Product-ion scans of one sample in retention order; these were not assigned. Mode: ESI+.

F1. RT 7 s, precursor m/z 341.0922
341.0934 = 100 / 214.9536 = 12 / 296.9528 = 9 / 296.8741 = 7 /
258.9645 = 6 / 152.0617 = 5 / 158.9063 = 4 / 229.0420 = 4 /
196.9410 = 4 / 280.9855 = 3 / 182.0647 = 3 / 247.0502 = 3 /
255.9718 = 3 / 228.0860 = 2 / 281.1464 = 2 / 306.2517 = 2 /
236.9364 = 2 / 282.1705 = 2 / 280.9106 = 2 / 88.1147 = 2 /
240.9856 = 2 / 218.9388 = 2 / 190.9438 = 2 / 299.9268 = 2 /
219.0129 = 2 / 167.0834 = 2 / 296.9908 = 2 / 165.0671 = 2 /
91.0603 = 1 / 130.9334 = 1 / 158.9946 = 1 / 154.9330 = 1 /
104.9927 = 1 / 258.9465 = 1 / 98.9755 = 1 / 172.9446 = 1

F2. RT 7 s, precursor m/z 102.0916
60.0450 = 100 / 102.0881 = 73 / 60.0815 = 17 / 58.0653 = 9 /
74.0958 = 6 / 72.0798 = 2

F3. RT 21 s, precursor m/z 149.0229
105.0244 = 100 / 65.0375 = 89 / 121.0217 = 59 / 93.0320 = 44 /
88.9737 = 20 / 107.9628 = 19

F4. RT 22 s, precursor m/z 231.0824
231.0849 = 100 / 105.0296 = 20 / 149.0200 = 13 / 187.0304 = 9 /
171.0635 = 7 / 214.0905 = 4 / 62.9853 = 4 / 88.9787 = 3 /
80.9478 = 2 / 213.1285 = 2 / 107.9679 = 2 / 67.0546 = 2 /
159.1110 = 2 / 196.1066 = 1 / 196.1383 = 1 / 164.9189 = 1 /
104.9920 = 1 / 148.9814 = 1 / 158.0285 = 1 / 189.9667 = 1 /
189.9777 = 1 / 128.0779 = 1 / 59.0616 = 1 / 214.1148 = 1

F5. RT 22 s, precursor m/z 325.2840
325.2865 = 100 / 161.0177 = 82 / 243.1048 = 41 / 208.1711 = 28 /
243.0165 = 27 / 265.1428 = 22 / 264.9833 = 18 / 308.2598 = 17 /
265.1160 = 15 / 307.1626 = 12 / 265.0866 = 11 / 180.1713 = 9 /
104.9929 = 8 / 205.0923 = 7 / 262.9821 = 7 / 265.0315 = 6 /
243.0253 = 6 / 226.1807 = 6 / 106.9951 = 4 / 243.0587 = 4 /
135.0055 = 4 / 266.1445 = 3 / 223.0876 = 3 / 88.1180 = 3 /
186.9907 = 3 / 308.2805 = 3 / 173.0828 = 3 / 139.0143 = 2 /
138.1254 = 2 / 243.0455 = 2 / 220.9708 = 2 / 219.1080 = 2 /
207.0946 = 2 / 167.0090 = 2 / 157.0870 = 2 / 283.1687 = 2

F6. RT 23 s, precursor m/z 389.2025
344.9835 = 100 / 268.9974 = 69 / 262.9809 = 61 / 225.1093 = 56 /
186.9946 = 46 / 307.1172 = 37 / 104.9920 = 28 / 329.1008 = 17 /
263.0133 = 17 / 328.9641 = 15 / 345.0232 = 12 / 329.0866 = 8 /
164.9183 = 8 / 372.2311 = 7 / 328.9804 = 7 / 204.9734 = 7 /
307.1618 = 7 / 88.1155 = 5 / 225.0742 = 5 / 283.0963 = 5 /
247.1265 = 5 / 225.0503 = 5 / 306.8411 = 4 / 88.9826 = 4 /
329.1606 = 4 / 173.0741 = 3 / 283.1379 = 3 / 371.1369 = 3 /
220.9750 = 3 / 329.0142 = 3 / 105.0303 = 3 / 306.9912 = 3 /
247.0893 = 2 / 274.9147 = 2 / 262.1554 = 2

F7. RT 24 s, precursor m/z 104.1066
104.1049 = 100 / 60.0815 = 30 / 58.0656 = 21 / 59.0740 = 2

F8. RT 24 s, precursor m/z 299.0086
135.0033 = 100 / 299.0102 = 57 / 186.9996 = 45 / 217.0849 = 26 /
217.1067 = 24 / 130.9379 = 22 / 243.0649 = 20 / 217.0033 = 10 /
96.9485 = 7 / 153.0111 = 6 / 157.0907 = 5 / 211.0568 = 5 /
105.0300 = 5 / 217.0531 = 5 / 180.9701 = 4 / 281.0589 = 4 /
240.9016 = 4 / 57.0707 = 4 / 197.1308 = 3 / 156.0979 = 2 /
135.0729 = 2 / 69.0414 = 2

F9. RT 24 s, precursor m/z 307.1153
307.1136 = 100 / 225.1121 = 21 / 164.9181 = 9 / 104.9922 = 5 /
194.1115 = 5 / 247.0922 = 4 / 247.0022 = 4 / 247.1222 = 3 /
246.9281 = 2 / 217.1033 = 2 / 180.0655 = 2 / 262.8700 = 2 /
219.1770 = 1 / 215.0297 = 1 / 166.9069 = 1 / 266.0961 = 1 /
225.0778 = 1 / 204.9785 = 1 / 181.1315 = 1

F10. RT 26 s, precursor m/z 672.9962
344.9811 = 100 / 672.9893 = 92 / 508.9898 = 61 / 262.9755 = 34 /
591.0037 = 23 / 426.9856 = 20 / 262.9898 = 4

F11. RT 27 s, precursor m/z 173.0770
173.0775 = 100 / 114.0919 = 56 / 154.9751 = 44 / 113.9523 = 36 /
71.9427 = 21 / 131.0797 = 20 / 69.9628 = 12 / 113.0728 = 8 /
89.0352 = 7 / 60.0645 = 6 / 59.0622 = 5 / 85.0450 = 2

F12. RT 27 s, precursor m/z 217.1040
217.1039 = 100 / 98.9742 = 19 / 158.0130 = 10 / 200.1344 = 8 /
137.0973 = 4 / 95.0902 = 4 / 156.1420 = 3 / 121.0980 = 3 /
161.0969 = 2 / 61.0415 = 2 / 200.1685 = 1 / 81.0754 = 1 /
182.0949 = 1 / 170.0966 = 1 / 157.0163 = 1 / 58.0628 = 1

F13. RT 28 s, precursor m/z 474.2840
88.1133 = 100 / 88.0763 = 27 / 387.1792 = 12

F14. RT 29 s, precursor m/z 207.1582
207.1620 = 100 / 73.0667 = 100 / 131.1054 = 49 / 117.0932 = 33 /
190.1206 = 25 / 81.0414 = 10 / 91.0576 = 7 / 59.0483 = 6 /
59.0548 = 6 / 57.0717 = 5 / 125.1131 = 4

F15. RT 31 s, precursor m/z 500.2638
500.2638 = 100 / 387.1796 = 98 / 105.0709 = 25 / 114.0910 = 19 /
483.3489 = 17 / 121.0639 = 14 / 267.1176 = 13 / 440.1113 = 6 /
113.0718 = 5 / 263.0912 = 4 / 346.9381 = 4 / 281.1047 = 3 /
175.1351 = 3 / 147.0688 = 3 / 233.1781 = 3 / 117.0915 = 3 /
88.1107 = 2 / 465.1499 = 2 / 465.2747 = 2 / 102.1288 = 2 /
405.0105 = 2

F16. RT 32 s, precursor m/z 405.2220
388.1823 = 100 / 105.0710 = 34 / 121.0654 = 24 / 106.0741 = 19 /
122.0686 = 15 / 268.1256 = 14 / 267.1218 = 9 / 147.0651 = 6 /
370.1725 = 5 / 129.0551 = 5 / 93.0712 = 3 / 69.0361 = 3 /
387.1805 = 3 / 282.1036 = 3 / 148.0691 = 3

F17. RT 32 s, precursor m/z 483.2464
97.0770 = 100 / 483.2481 = 83 / 415.2094 = 11 / 69.0475 = 10 /
423.2381 = 4 / 415.2303 = 4

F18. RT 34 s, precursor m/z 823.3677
437.1931 = 100 / 823.3641 = 32 / 409.1618 = 26

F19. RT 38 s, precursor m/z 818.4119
415.2109 = 100 / 432.2361 = 46 / 387.1794 = 27 / 818.4086 = 25 /
404.2061 = 11 / 119.0850 = 9 / 281.1396 = 6 / 135.0796 = 3 /
267.1227 = 2

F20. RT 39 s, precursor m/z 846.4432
415.2106 = 100 / 432.2367 = 49 / 846.4363 = 31 / 119.0855 = 10 /
281.1367 = 5 / 135.0801 = 3

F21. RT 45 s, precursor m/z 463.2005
463.1976 = 100 / 59.0632 = 26 / 430.0890 = 11 / 341.0276 = 9 /
446.1212 = 7 / 380.9521 = 6 / 317.9251 = 6 / 298.9505 = 5 /
59.0761 = 4 / 320.8726 = 3 / 445.3701 = 3 / 296.8745 = 3 /
402.8533 = 3 / 357.0294 = 2 / 340.8763 = 2 / 298.8547 = 2 /
107.0836 = 2 / 402.9369 = 2 / 342.0199 = 2 / 297.0275 = 1

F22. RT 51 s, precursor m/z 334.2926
334.2949 = 100 / 242.2460 = 16 / 225.0611 = 15 / 283.0467 = 12 /
209.0296 = 11 / 207.0261 = 9 / 299.2236 = 6 / 223.0619 = 5 /
317.2225 = 5 / 299.0781 = 5 / 286.2712 = 4 / 299.1733 = 3 /
232.9222 = 3 / 299.2020 = 3 / 317.2617 = 3 / 299.1513 = 3 /
293.2100 = 3 / 93.0728 = 3 / 257.1964 = 2 / 256.9540 = 2 /
251.1890 = 2 / 150.0553 = 2 / 229.9325 = 2 / 293.0988 = 2 /
267.0160 = 2 / 256.9690 = 2 / 257.1856 = 2 / 195.1225 = 2 /
254.2449 = 1 / 251.1331 = 1 / 251.0961 = 1 / 317.0779 = 1 /
187.1036 = 1 / 286.2796 = 1 / 275.1393 = 1 / 250.1610 = 1

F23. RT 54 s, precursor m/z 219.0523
98.9756 = 100 / 158.9965 = 40 / 159.0325 = 22 / 219.0557 = 9 /
203.1443 = 9 / 99.9795 = 4 / 54.9897 = 4 / 136.9206 = 3 /
177.9432 = 2 / 147.1190 = 2

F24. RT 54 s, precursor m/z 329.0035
329.0077 = 100 / 98.9851 = 75 / 252.9949 = 40 / 176.9893 = 26 /
174.9939 = 25 / 250.9982 = 21 / 255.1241 = 7 / 270.1366 = 6 /
162.9309 = 6 / 311.1837 = 5 / 311.1962 = 5 / 269.1956 = 4 /
247.0019 = 3 / 222.8774 = 3 / 224.9863 = 2 / 59.0610 = 2 /
80.9767 = 2 / 141.0951 = 2 / 312.1855 = 2 / 310.8875 = 2 /
123.0429 = 2 / 99.0433 = 2

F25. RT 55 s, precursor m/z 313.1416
149.0235 = 100 / 91.0553 = 66 / 205.0854 = 36 / 239.0692 = 6 /
271.9328 = 6 / 296.2152 = 4 / 121.0308 = 3 / 81.0703 = 3 /
91.0862 = 2

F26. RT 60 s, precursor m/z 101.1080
101.1089 = 100 / 59.0633 = 38 / 84.0914 = 12 / 56.0616 = 4 /
60.0451 = 3 / 55.0568 = 3 / 60.0829 = 1

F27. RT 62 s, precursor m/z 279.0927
149.0230 = 100 / 279.0931 = 15 / 205.0857 = 8 / 201.0458 = 6 /
158.9967 = 4 / 98.9758 = 4 / 121.0279 = 4 / 57.0727 = 3

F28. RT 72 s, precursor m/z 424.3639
424.3640 = 100 / 239.1485 = 99 / 407.3336 = 58 / 133.0859 = 19 /
89.0608 = 13 / 177.1125 = 10 / 195.1207 = 5 / 325.2856 = 5 /
151.0983 = 3 / 88.1135 = 3 / 389.2700 = 3

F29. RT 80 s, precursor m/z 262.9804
262.9818 = 100 / 104.9926 = 31 / 143.0546 = 23 / 143.0179 = 20 /
203.0773 = 15 / 101.0099 = 14 / 161.0655 = 12 / 82.9986 = 10 /
180.9769 = 9 / 204.9363 = 8 / 98.9764 = 8 / 101.9469 = 7 /
102.9729 = 5 / 222.0224 = 4 / 132.1355 = 4 / 222.1843 = 3 /
221.1085 = 3 / 203.0253 = 3 / 179.0501 = 3 / 221.1284 = 3 /
221.1662 = 3 / 203.1209 = 2 / 100.9796 = 2 / 57.0749 = 1 /
203.1124 = 1 / 162.0093 = 1 / 128.9613 = 1

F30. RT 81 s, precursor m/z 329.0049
98.9847 = 100 / 329.0035 = 78 / 252.9955 = 43 / 174.9912 = 34 /
176.9909 = 22 / 268.2623 = 18 / 250.9987 = 12 / 312.2162 = 10 /
288.1308 = 7 / 202.9017 = 5 / 59.0639 = 5 / 104.9907 = 4 /
80.9752 = 4 / 251.0149 = 4 / 143.0809 = 3 / 181.0595 = 3 /
312.3060 = 3 / 312.2509 = 3 / 312.2636 = 3 / 311.1547 = 3 /
55.0627 = 3 / 294.2252 = 3 / 162.9241 = 3 / 157.0951 = 3 /
171.0830 = 2 / 159.1192 = 2 / 222.8806 = 2

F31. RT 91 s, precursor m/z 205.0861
118.0873 = 100 / 145.0111 = 50 / 149.0206 = 50 / 170.1287 = 45 /
169.9670 = 39 / 186.9957 = 38 / 170.0865 = 33 / 103.0060 = 33 /
170.9661 = 28 / 127.9549 = 27 / 188.0957 = 23 / 170.1151 = 22 /
128.9539 = 22 / 164.9189 = 19 / 188.1240 = 19 / 88.1145 = 14 /
163.9685 = 14 / 152.1091 = 13 / 103.9583 = 13 / 146.0844 = 13 /
117.0680 = 12 / 113.9584 = 11 / 102.9656 = 11 / 158.0994 = 11 /
145.0486 = 10 / 132.9560 = 10 / 133.0748 = 10 / 190.0961 = 9 /
177.0693 = 9 / 84.9949 = 8 / 148.1120 = 8 / 115.0511 = 7 /
113.9425 = 7 / 56.9660 = 6 / 123.0826 = 5 / 118.9447 = 5

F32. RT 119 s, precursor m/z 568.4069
510.3544 = 100 / 568.4046 = 14 / 184.0728 = 12 / 492.3440 = 7 /
104.1076 = 2

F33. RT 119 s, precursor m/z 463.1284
281.0514 = 100 / 371.1036 = 46 / 223.0643 = 33 / 207.0321 = 30 /
355.0691 = 28 / 445.1978 = 28 / 297.0777 = 27 / 250.1785 = 26 /
446.1051 = 20 / 463.1349 = 16 / 267.0088 = 15 / 428.2417 = 12 /
342.0216 = 10 / 324.9830 = 10 / 296.8788 = 10 / 274.0297 = 9 /
445.1160 = 8 / 223.0533 = 6 / 59.0630 = 4 / 326.0372 = 3 /
265.0233 = 3 / 241.0825 = 3

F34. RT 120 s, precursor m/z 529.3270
529.3292 = 100 / 492.3438 = 11 / 104.1083 = 8 / 499.7890 = 5 /
327.2868 = 4 / 492.2803 = 3 / 445.2051 = 3 / 433.1968 = 1 /
500.2959 = 1 / 316.9472 = 1 / 86.0977 = 1 / 493.3373 = 1 /
389.1761 = 1 / 162.9459 = 1 / 489.2303 = 1 / 240.1029 = 1 /
184.0755 = 1 / 490.7850 = 1 / 491.2760 = 1 / 489.2133 = 1 /
471.2202 = 1 / 433.2763 = 1 / 336.6617 = 1

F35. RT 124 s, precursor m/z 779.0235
532.3361 = 100 / 779.0245 = 50 / 516.3623 = 31 / 473.2598 = 24 /
533.3374 = 16 / 457.2841 = 7 / 104.1068 = 5 / 474.2672 = 5 /
517.3697 = 4 / 515.3684 = 4 / 673.2645 = 4 / 146.9826 = 3 /
702.2808 = 2

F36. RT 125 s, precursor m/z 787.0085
532.3360 = 100 / 473.2630 = 25 / 787.0088 = 20 / 533.3399 = 9

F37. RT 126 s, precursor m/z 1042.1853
532.3351 = 100 / 533.3391 = 55 / 473.2628 = 29 / 1042.1863 = 23 /
474.2636 = 11

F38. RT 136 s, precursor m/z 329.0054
98.9849 = 100 / 329.0045 = 87 / 253.0002 = 47 / 174.9941 = 47 /
250.9964 = 24 / 312.1500 = 22 / 176.9875 = 20 / 255.1206 = 14 /
294.2088 = 13 / 312.2933 = 11 / 88.1149 = 10 / 269.1731 = 5 /
222.8780 = 4 / 197.0695 = 4 / 181.0504 = 4 / 270.1500 = 3 /
102.1231 = 3 / 89.1198 = 3 / 162.9290 = 2

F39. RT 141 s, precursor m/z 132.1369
132.1382 = 100 / 86.0979 = 71 / 115.0892 = 15 / 58.0684 = 10 /
90.0930 = 6 / 100.1159 = 4 / 73.0412 = 4 / 114.1291 = 4 /
72.0821 = 3 / 86.0643 = 3 / 74.0612 = 2 / 97.0761 = 2 /
115.1323 = 2 / 113.9539 = 2 / 70.0683 = 2

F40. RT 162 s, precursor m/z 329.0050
329.0060 = 100 / 98.9844 = 95 / 174.9908 = 39 / 252.9995 = 26 /
250.9991 = 21 / 176.9900 = 21 / 252.9870 = 10 / 312.1554 = 10 /
202.9053 = 10 / 162.9276 = 9 / 183.9880 = 8 / 312.3241 = 5 /
288.2860 = 4 / 181.0534 = 4 / 59.0614 = 4 / 80.9735 = 4 /
224.9972 = 4 / 183.0607 = 3 / 270.1468 = 3 / 270.1833 = 3 /
88.1132 = 3 / 228.1233 = 3 / 312.2444 = 2 / 133.1017 = 2

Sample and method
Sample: method: positive mode; run type: standard; material: lipid standards
Dataset: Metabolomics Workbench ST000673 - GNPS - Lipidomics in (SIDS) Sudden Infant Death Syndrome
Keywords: Metabolomics Workbench, ST000673, MS analysis
MassIVE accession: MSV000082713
